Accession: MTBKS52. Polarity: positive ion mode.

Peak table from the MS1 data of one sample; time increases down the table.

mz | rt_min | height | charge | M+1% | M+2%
112.017 | 17.93 | 4.5e1 | - | - | -
163.992 | 17.93 | 2.7e1 | - | - | -
155.990 | 17.93 | 2.4e1 | - | - | -
321.894 | 17.93 | 1.4e1 | - | - | -
304.895 | 17.94 | 5.1e1 | - | - | -
180.991 | 17.94 | 1.6e1 | - | - | -
160.975 | 17.94 | 1.3e1 | - | - | -
300.898 | 17.94 | 2.4e1 | - | - | -
158.006 | 17.94 | 2.4e1 | - | - | -
138.963 | 17.94 | 8.1e0 | - | - | -
145.933 | 17.95 | 4.6e1 | - | - | -
137.989 | 17.95 | 1.8e1 | - | - | -
153.956 | 17.95 | 1.3e1 | - | - | -
512.829 | 17.96 | 4.2e1 | - | - | -
110.523 | 17.96 | 3.6e1 | - | - | -
109.023 | 17.96 | 1.8e1 | - | - | -
239.890 | 17.96 | 1.5e1 | - | - | -
136.463 | 17.96 | 1.2e1 | - | - | -
291.864 | 17.97 | 2.1e1 | - | - | -
176.977 | 17.97 | 1.8e1 | - | - | -
129.958 | 17.97 | 1.7e1 | - | - | -
358.821 | 17.97 | 1.5e1 | - | - | -
302.905 | 17.97 | 9.0e0 | - | - | -
144.984 | 17.98 | 2.9e1 | - | - | -
146.976 | 17.98 | 2.1e1 | - | - | -
127.968 | 17.98 | 1.8e1 | - | - | -
127.455 | 17.98 | 1.4e1 | - | - | -
186.424 | 17.98 | 1.0e1 | - | - | -
117.938 | 17.99 | 2.8e1 | - | - | -
288.898 | 17.99 | 1.7e1 | - | - | -
272.889 | 17.99 | 1.4e1 | - | - | -
110.520 | 17.99 | 3.5e1 | - | - | -
276.902 | 17.99 | 3.3e1 | - | - | -
112.017 | 18.00 | 3.4e1 | - | - | -
185.919 | 18.00 | 1.3e1 | - | - | -
127.971 | 18.00 | 1.2e1 | - | - | -
254.864 | 18.00 | 1.1e1 | - | - | -
102.017 | 18.01 | 8.1e0 | - | - | -
134.477 | 18.02 | 1.0e1 | - | - | -
105.964 | 18.02 | 7.1e0 | - | - | -
101.966 | 18.02 | 6.1e0 | - | - | -
238.375 | 18.03 | 1.7e1 | - | - | -
365.789 | 18.03 | 1.0e1 | - | - | -
213.885 | 18.04 | 1.4e1 | - | - | -
256.895 | 18.05 | 2.9e1 | - | - | -
361.799 | 18.05 | 2.0e1 | - | - | -
110.964 | 18.05 | 9.1e0 | - | - | -
264.884 | 18.05 | 8.1e0 | - | - | -
318.799 | 18.05 | 2.6e1 | - | - | -
217.863 | 18.05 | 1.4e1 | - | - | -
185.922 | 18.06 | 2.0e1 | - | - | -
218.864 | 18.06 | 1.3e1 | - | - | -
260.878 | 18.07 | 2.8e1 | - | - | -
230.895 | 18.07 | 1.2e1 | - | - | -
145.936 | 18.08 | 3.7e1 | - | - | -
509.721 | 18.08 | 3.3e1 | - | - | -
112.960 | 18.09 | 4.3e1 | - | - | -
361.794 | 18.09 | 1.5e1 | - | - | -
103.960 | 18.10 | 1.3e1 | - | - | -
263.871 | 18.10 | 3.6e1 | - | - | -
525.716 | 18.10 | 1.6e1 | - | - | -
508.712 | 18.10 | 7.1e0 | - | - | -
291.865 | 18.11 | 1.6e1 | - | - | -
108.962 | 18.11 | 1.0e1 | - | - | -
124.958 | 18.11 | 1.0e1 | - | - | -
195.915 | 18.11 | 7.1e0 | - | - | -
156.965 | 18.12 | 2.5e1 | - | - | -
131.974 | 18.12 | 1.9e1 | - | - | -
143.963 | 18.13 | 5.0e1 | - | - | -
187.971 | 18.13 | 9.1e0 | - | - | -
289.891 | 18.14 | 1.1e1 | - | - | -
304.895 | 18.15 | 2.8e1 | - | - | -
176.981 | 18.15 | 9.1e0 | - | - | -
114.968 | 18.16 | 5.0e1 | - | - | -
127.972 | 18.16 | 9.1e0 | - | - | -
241.889 | 18.16 | 2.2e1 | - | - | -
338.857 | 18.17 | 1.0e1 | - | - | -
115.972 | 18.18 | 3.4e1 | - | - | -
276.902 | 18.18 | 2.4e1 | - | - | -
259.892 | 18.19 | 3.5e1 | - | - | -
318.804 | 18.20 | 2.8e1 | - | - | -
131.977 | 18.20 | 1.3e1 | - | - | -
129.954 | 18.20 | 8.1e0 | - | - | -
254.858 | 18.20 | 6.4e0 | - | - | -
263.866 | 18.21 | 3.0e1 | - | - | -
108.963 | 18.21 | 9.1e0 | - | - | -
420.785 | 18.21 | 9.1e0 | - | - | -
247.883 | 18.21 | 9.1e0 | - | - | -
145.927 | 18.21 | 1.9e1 | - | - | -
125.967 | 18.24 | 1.4e1 | - | - | -
115.965 | 18.25 | 3.3e1 | - | - | -
235.878 | 18.26 | 1.1e1 | - | - | -
263.877 | 18.27 | 3.3e1 | - | - | -
156.965 | 18.27 | 1.6e1 | - | - | -
159.973 | 18.27 | 4.7e1 | - | - | -
195.922 | 18.28 | 8.1e0 | - | - | -
159.969 | 18.29 | 4.2e1 | - | - | -
102.014 | 18.29 | 6.4e0 | - | - | -
112.960 | 18.30 | 1.6e1 | - | - | -
111.969 | 18.31 | 2.5e1 | - | - | -
260.879 | 18.31 | 1.1e1 | - | - | -
126.972 | 18.32 | 9.1e0 | - | - | -
149.957 | 18.32 | 1.4e1 | - | - | -
363.799 | 18.33 | 2.0e1 | - | - | -
107.952 | 18.33 | 6.4e0 | - | - | -
131.981 | 18.34 | 9.1e0 | - | - | -
480.726 | 18.34 | 9.1e0 | - | - | -
157.996 | 18.35 | 6.5e0 | - | - | -
169.984 | 18.36 | 7.1e0 | - | - | -
101.973 | 18.36 | 6.1e0 | - | - | -
110.021 | 18.38 | 1.4e1 | - | - | -
156.969 | 18.38 | 1.3e1 | - | - | -
183.986 | 18.40 | 8.0e0 | - | - | -
303.893 | 18.42 | 1.9e1 | - | - | -
102.014 | 18.42 | 8.1e0 | - | - | -
100.928 | 18.42 | 6.1e0 | - | - | -
182.984 | 18.43 | 3.8e1 | - | - | -
276.893 | 18.43 | 1.2e1 | - | - | -
236.943 | 18.43 | 7.1e0 | - | - | -
234.947 | 18.43 | 7.1e0 | - | - | -
363.783 | 18.45 | 1.3e1 | - | - | -
193.925 | 18.46 | 1.3e1 | - | - | -
146.936 | 18.46 | 1.2e1 | - | - | -
143.961 | 18.47 | 3.6e1 | - | - | -
117.939 | 18.47 | 2.7e1 | - | - | -
100.513 | 18.48 | 7.1e0 | - | - | -
186.960 | 18.49 | 4.7e1 | - | - | -
101.967 | 18.49 | 7.4e0 | - | - | -
158.008 | 18.52 | 8.1e0 | - | - | -
159.972 | 18.53 | 2.8e1 | - | - | -
303.895 | 18.53 | 8.7e0 | - | - | -
118.944 | 18.54 | 3.6e1 | - | - | -
135.946 | 18.54 | 2.1e1 | - | - | -
100.937 | 18.55 | 1.4e1 | - | - | -
107.952 | 18.55 | 1.2e1 | - | - | -
142.964 | 18.57 | 3.9e1 | - | - | -
139.965 | 18.58 | 3.1e1 | - | - | -
114.973 | 18.58 | 1.9e1 | - | - | -
182.982 | 18.59 | 2.8e1 | - | - | -
263.874 | 18.59 | 2.0e1 | - | - | -
287.902 | 18.60 | 9.5e0 | - | - | -
143.964 | 18.60 | 3.6e1 | - | - | -
193.920 | 18.61 | 6.5e0 | - | - | -
408.789 | 18.63 | 2.0e1 | - | - | -
303.891 | 18.64 | 1.4e1 | - | - | -
117.936 | 18.65 | 3.1e1 | - | - | -
186.963 | 18.66 | 3.9e1 | - | - | -
408.800 | 18.66 | 1.6e1 | - | - | -
112.967 | 18.66 | 8.6e0 | - | - | -
158.004 | 18.67 | 7.1e0 | - | - | -
235.877 | 18.68 | 8.6e0 | - | - | -
363.795 | 18.69 | 7.1e0 | - | - | -
135.950 | 18.70 | 2.5e1 | - | - | -
155.002 | 18.70 | 1.0e1 | - | - | -
246.867 | 18.71 | 2.9e1 | - | - | -
163.942 | 18.71 | 1.7e1 | - | - | -
182.990 | 18.71 | 1.6e1 | - | - | -
258.893 | 18.72 | 3.0e1 | - | - | -
186.961 | 18.73 | 3.5e1 | - | - | -
117.940 | 18.74 | 2.9e1 | - | - | -
143.962 | 18.76 | 4.1e1 | - | - | -
186.957 | 18.79 | 2.6e1 | - | - | -
246.868 | 18.80 | 1.8e1 | - | - | -
100.933 | 18.81 | 1.6e1 | - | - | -
241.885 | 18.81 | 1.1e1 | - | - | -
263.873 | 18.82 | 1.6e1 | - | - | -
512.838 | 18.83 | 6.1e0 | - | - | -
135.946 | 18.84 | 2.2e1 | - | - | -
146.943 | 18.86 | 2.1e1 | - | - | -
107.955 | 18.86 | 1.7e1 | - | - | -
118.945 | 18.87 | 4.4e1 | - | - | -
145.935 | 18.89 | 4.3e1 | - | - | -
139.965 | 18.90 | 2.2e1 | - | - | -
453.785 | 18.93 | 1.3e1 | - | - | -
182.997 | 18.93 | 7.4e0 | - | - | -
163.946 | 18.94 | 1.7e1 | - | - | -
236.955 | 18.94 | 8.1e0 | - | - | -
186.959 | 18.97 | 2.9e1 | - | - | -
102.091 | 18.97 | 6.1e0 | - | - | -
142.969 | 18.98 | 2.6e1 | - | - | -
100.934 | 18.98 | 1.0e1 | - | - | -
195.912 | 18.98 | 8.1e0 | - | - | -
145.934 | 19.00 | 4.1e1 | - | - | -
139.969 | 19.00 | 2.9e1 | - | - | -
146.943 | 19.01 | 1.9e1 | - | - | -
163.943 | 19.02 | 1.6e1 | - | - | -
258.889 | 19.04 | 2.3e1 | - | - | -
118.947 | 19.06 | 3.2e1 | - | - | -
135.950 | 19.09 | 3.1e1 | - | - | -
111.972 | 19.09 | 9.1e0 | - | - | -
139.963 | 19.10 | 1.5e1 | - | - | -
118.944 | 19.11 | 5.3e1 | - | - | -
142.965 | 19.11 | 1.9e1 | - | - | -
107.952 | 19.12 | 1.4e1 | - | - | -
100.937 | 19.12 | 1.3e1 | - | - | -
143.962 | 19.14 | 3.5e1 | - | - | -
241.886 | 19.14 | 1.5e1 | - | - | -
186.960 | 19.14 | 2.9e1 | - | - | -
112.961 | 19.14 | 7.0e0 | - | - | -
114.969 | 19.16 | 1.1e1 | - | - | -
103.958 | 19.16 | 7.1e0 | - | - | -
145.933 | 19.18 | 3.6e1 | - | - | -
128.953 | 19.19 | 4.8e1 | - | - | -
163.946 | 19.19 | 2.0e1 | - | - | -
130.970 | 19.20 | 3.5e1 | - | - | -
135.946 | 19.20 | 2.7e1 | - | - | -
118.944 | 19.22 | 2.9e1 | - | - | -
135.950 | 19.27 | 2.7e1 | - | - | -
114.972 | 19.30 | 1.3e1 | - | - | -
246.865 | 19.30 | 1.0e1 | - | - | -
140.961 | 19.32 | 6.5e0 | - | - | -
163.945 | 19.33 | 1.5e1 | - | - | -
143.965 | 19.34 | 2.2e1 | - | - | -
145.934 | 19.36 | 4.5e1 | - | - | -
118.946 | 19.37 | 2.7e1 | - | - | -
135.946 | 19.37 | 2.6e1 | - | - | -
143.960 | 19.38 | 2.6e1 | - | - | -
149.960 | 19.38 | 7.1e0 | - | - | -
156.963 | 19.42 | 8.1e0 | - | - | -
130.966 | 19.45 | 3.1e1 | - | - | -
